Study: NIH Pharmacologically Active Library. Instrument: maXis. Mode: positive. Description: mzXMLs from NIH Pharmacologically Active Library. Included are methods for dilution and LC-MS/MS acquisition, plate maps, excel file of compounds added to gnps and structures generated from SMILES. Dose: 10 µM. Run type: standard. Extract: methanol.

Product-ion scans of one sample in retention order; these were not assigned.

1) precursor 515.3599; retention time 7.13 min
strong (>30%): 143.0175 182.8894 268.0709 271.1461 299.0507 340.0810 386.1417 456.1201 495.2935 513.3140

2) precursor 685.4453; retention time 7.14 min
strong (>30%): 198.0938 368.9109 384.1447 439.1895 497.2715 561.3500 579.1421 627.3864 648.7627 683.4274

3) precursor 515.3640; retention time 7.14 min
strong (>30%): 121.0694 143.0842 153.0191 182.0802 184.8786 260.1627 338.1496 339.2228 371.3731 513.3098

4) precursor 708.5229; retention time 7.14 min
strong (>30%): 383.1344 439.2022 495.2613 551.3292 552.3354
medium (5-30%): 149.0955 403.7821 440.1972 607.4000 663.4371

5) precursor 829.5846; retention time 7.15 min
strong (>30%): 243.7713 371.1507 625.3840 680.9427 685.4209 716.4326 717.4584 755.4951 803.7162 829.5728

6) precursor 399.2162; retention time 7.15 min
strong (>30%): 95.0850 121.9667 156.1347 206.0892 211.1052 217.1513 224.0625 234.0969 244.0755 263.0341

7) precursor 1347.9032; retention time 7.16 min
strong (>30%): 685.4354 686.4370
medium (5-30%): 687.4407

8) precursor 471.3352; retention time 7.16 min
strong (>30%): 471.3304
medium (5-30%): 210.0918 214.9634 276.1610 295.1748 326.1911 376.8325 430.7712 441.2732 469.2211

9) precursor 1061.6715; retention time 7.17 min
strong (>30%): 399.2083
medium (5-30%): 217.7651 351.4021 396.3506 397.1396 398.1674 399.2606 400.2121 401.2094 564.6598

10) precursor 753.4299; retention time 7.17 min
strong (>30%): 685.4304 686.4368
medium (5-30%): 301.1823 363.1012 622.0648 687.4351 709.3817 711.3629 711.3793 751.4989

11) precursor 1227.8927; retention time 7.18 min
strong (>30%): 565.4272 566.4229 685.4352
medium (5-30%): 156.1323 553.8110 563.1190 566.4683 566.4979 567.4249 1018.0685

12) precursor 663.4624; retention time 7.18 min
strong (>30%): 327.0769 383.1411 439.2032 495.2665 551.3284
medium (5-30%): 384.1409 440.2078 496.2699 552.3314 607.3900

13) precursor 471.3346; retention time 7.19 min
strong (>30%): 133.0969 160.1040 168.1429 177.1116 178.9147 274.1472 274.9750 275.1698 368.0713 403.2433

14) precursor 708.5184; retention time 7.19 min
strong (>30%): 307.1162 439.2051 495.2638 496.2560 551.3251 552.3398 607.3925 608.3975 661.4435 663.4486

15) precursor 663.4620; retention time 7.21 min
strong (>30%): 327.0772 383.1406 439.2023 495.2638 551.3295
medium (5-30%): 328.0815 440.2059 496.2680 497.2625 552.3334

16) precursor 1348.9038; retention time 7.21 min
strong (>30%): 685.4341 686.4376
medium (5-30%): 687.4424

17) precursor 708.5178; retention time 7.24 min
strong (>30%): 383.1366 439.2009 495.2631 496.2745 551.3259 552.3294 607.3797 608.3951 663.4537 706.4775

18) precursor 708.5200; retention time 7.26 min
strong (>30%): 439.2019 495.2639 551.3231 607.3932 705.4699 706.4828
medium (5-30%): 158.9599 383.1393 440.2150 496.2658

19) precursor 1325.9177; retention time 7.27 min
strong (>30%): 495.2708 551.3293 607.3904 663.4552 664.4435
medium (5-30%): 435.1809 496.2719 552.3378 608.3768 685.4447

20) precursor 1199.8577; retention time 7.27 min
strong (>30%): 537.3923 685.4314
medium (5-30%): 328.4013 536.6135 538.3884 539.3991 539.4407 563.8407 686.4403 687.4343

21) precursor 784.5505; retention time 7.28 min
strong (>30%): 122.0954
medium (5-30%): 104.8896 107.0718 120.0968 124.0882 129.9899 424.2601 495.2665 685.4235 686.4144

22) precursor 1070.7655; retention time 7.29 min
strong (>30%): 250.1752 685.4343 686.4329
medium (5-30%): 150.0844 164.1082 221.1724 266.1736 413.2495 685.2852 687.4349

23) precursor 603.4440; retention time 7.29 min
strong (>30%): 603.4440
medium (5-30%): 111.0100 136.9728 175.1434 196.9637 226.9557 228.8667 331.2387 400.7841 422.2578

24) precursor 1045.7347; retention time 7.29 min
strong (>30%): 383.2744 384.2779 385.2863 495.2659 496.2662 551.3354 552.3315 607.3875 663.4619 685.4414

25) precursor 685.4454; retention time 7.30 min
strong (>30%): 383.1495

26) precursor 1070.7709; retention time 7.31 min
strong (>30%): 221.1742 250.1757 266.1681 685.4257 686.4364 687.4312
medium (5-30%): 406.3000 410.2952 685.5139 687.4741

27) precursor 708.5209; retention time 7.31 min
strong (>30%): 439.2025 495.2631 496.2628 551.3231 607.3854
medium (5-30%): 383.1424 552.3215 608.3975 663.4443 705.4889

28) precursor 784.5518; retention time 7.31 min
strong (>30%): 122.0959
medium (5-30%): 69.0558 107.0724 108.0812 123.0920 439.2050 495.2449 685.4467 686.4395 781.4958

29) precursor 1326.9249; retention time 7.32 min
strong (>30%): 495.2652 496.2700 551.3259 607.3904 663.4511 664.4553
medium (5-30%): 552.3312 608.3956 665.4582 685.4521

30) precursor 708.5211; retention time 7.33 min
strong (>30%): 383.1414 439.1983 495.2611 496.2773 551.3227 607.3849 663.4542 664.4459 705.4753 706.4608

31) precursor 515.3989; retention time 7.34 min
strong (>30%): 239.2435 246.0641 257.2439 293.1743 318.8138 333.2200 342.1622 356.2802 422.8067 479.2676

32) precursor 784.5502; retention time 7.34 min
strong (>30%): 122.0971
medium (5-30%): 107.0702 123.0997 124.0876 439.1997 495.2649 496.2650 552.3316 685.4316 686.4362

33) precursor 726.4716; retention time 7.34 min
strong (>30%): 685.4346 686.4385
medium (5-30%): 687.4404

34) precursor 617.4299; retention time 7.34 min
strong (>30%): 136.1218 152.1539 202.1484 252.1677 315.2276 520.3101 526.9778 547.3659 562.2925 571.4447

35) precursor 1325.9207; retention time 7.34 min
strong (>30%): 495.2629 551.3247 607.3939 608.3923 663.4484 664.4627
medium (5-30%): 440.2159 496.2676 552.3214 665.4458

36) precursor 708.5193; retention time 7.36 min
strong (>30%): 383.1371 439.2014 495.2643 496.2811 551.3281 552.3286 607.3908 608.3832 609.3987 663.4542

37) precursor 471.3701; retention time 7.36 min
strong (>30%): 471.3701
medium (5-30%): 183.0621 196.9277 250.0656 251.0656 274.1603 306.1218 314.3414 340.1956 398.9621

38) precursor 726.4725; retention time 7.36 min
strong (>30%): 685.4349 686.4363
medium (5-30%): 687.4415

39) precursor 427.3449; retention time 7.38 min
strong (>30%): 109.0996 216.9139 226.1560 226.9468 282.0626 285.7650 300.8676 305.1810 306.8766 374.6714

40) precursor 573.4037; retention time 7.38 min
strong (>30%): 133.0852 206.1550 209.0399 243.8321 256.1686 304.1874 338.3145 487.4189 488.3509 532.4191

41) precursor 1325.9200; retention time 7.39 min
strong (>30%): 495.2645 551.3289 607.3856 608.3887 663.4532 664.4498
medium (5-30%): 439.2040 496.2656 552.3222 685.4375

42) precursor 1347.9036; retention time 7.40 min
strong (>30%): 685.4349 686.4365
medium (5-30%): 687.4415

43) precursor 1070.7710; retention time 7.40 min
strong (>30%): 250.1755 685.4335 686.4354
medium (5-30%): 147.1045 151.1047 220.1633 266.1672 409.7710 413.3163 687.4474

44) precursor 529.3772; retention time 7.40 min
strong (>30%): 529.3743
medium (5-30%): 115.0172 185.0843 198.0293 201.1616 224.1042 309.1118 311.6856 399.2514 434.3633

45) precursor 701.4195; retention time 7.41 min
strong (>30%): 85.1065 119.0847 173.1341 360.3333 453.2470 526.3602 541.3421 634.6256 664.4550 698.6207

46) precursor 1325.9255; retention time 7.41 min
strong (>30%): 495.2618 496.2607 551.3253 552.3259 607.3883 608.3995 663.4496 664.4581
medium (5-30%): 609.4017 685.4305

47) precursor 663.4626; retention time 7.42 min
strong (>30%): 327.0775 383.1403 439.2017 495.2646 496.2662 551.3277
medium (5-30%): 384.1415 440.2044 552.3299 607.3922

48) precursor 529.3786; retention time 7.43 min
strong (>30%): 529.3736
medium (5-30%): 133.0668 135.0047 265.9636 266.0285 285.8221 342.2612 423.1910 443.1307 483.3699

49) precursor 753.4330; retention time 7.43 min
strong (>30%): 685.4335 694.3544 696.3470 709.3866 710.3870 711.3729 712.3720
medium (5-30%): 94.0669 687.4373 693.3480

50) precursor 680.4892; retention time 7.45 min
strong (>30%): 383.1400 439.2034 495.2681 496.2661 551.3281 552.3307 607.3878 608.3893
medium (5-30%): 327.0805 440.2055

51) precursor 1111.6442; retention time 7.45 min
strong (>30%): 449.1769 685.4357 686.4373
medium (5-30%): 450.1786 687.4396

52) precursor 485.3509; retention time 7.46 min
strong (>30%): 485.3483
medium (5-30%): 135.0950 142.9891 152.9924 204.1795 280.1273 305.3167 332.1379 429.1447 468.4060

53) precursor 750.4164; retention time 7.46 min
strong (>30%): 685.4343 709.3768 710.3750 711.3726
medium (5-30%): 471.1482 633.7643 686.4283 693.3519 712.3832 748.4266

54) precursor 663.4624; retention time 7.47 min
strong (>30%): 327.0777 383.1394 439.2024 440.2086 495.2642 496.2689 551.3266
medium (5-30%): 384.1417 552.3311 607.3878

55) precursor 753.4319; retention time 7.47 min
strong (>30%): 685.4281 686.4304 709.3757 710.3812 711.3834
medium (5-30%): 94.0661 647.4058 687.4515 695.3493 712.3881

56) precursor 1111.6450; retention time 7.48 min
strong (>30%): 447.3853 449.1788 450.1919 451.1629 685.4417 686.4388
medium (5-30%): 252.8285 454.4136 455.2540 778.9706

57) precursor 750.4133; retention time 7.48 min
strong (>30%): 685.4370 709.3807 710.3802
medium (5-30%): 315.0754 582.8894 631.4415 686.4299 693.3436 696.3746 711.3797

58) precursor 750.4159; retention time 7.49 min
strong (>30%): 685.4370 693.3494 709.3771 710.3850 711.3763
medium (5-30%): 631.4190 686.4360 694.3418 695.3508 712.3739

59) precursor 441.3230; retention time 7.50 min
strong (>30%): 352.6750 353.1732 353.6785
medium (5-30%): 192.1472 238.0134 246.0856 291.1007 400.4615 403.2156 441.3183

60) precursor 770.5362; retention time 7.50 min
strong (>30%): 106.8474 108.0818 109.0774 415.2243 460.3639 660.7767 685.4212 686.4314
medium (5-30%): 110.0756 666.3273
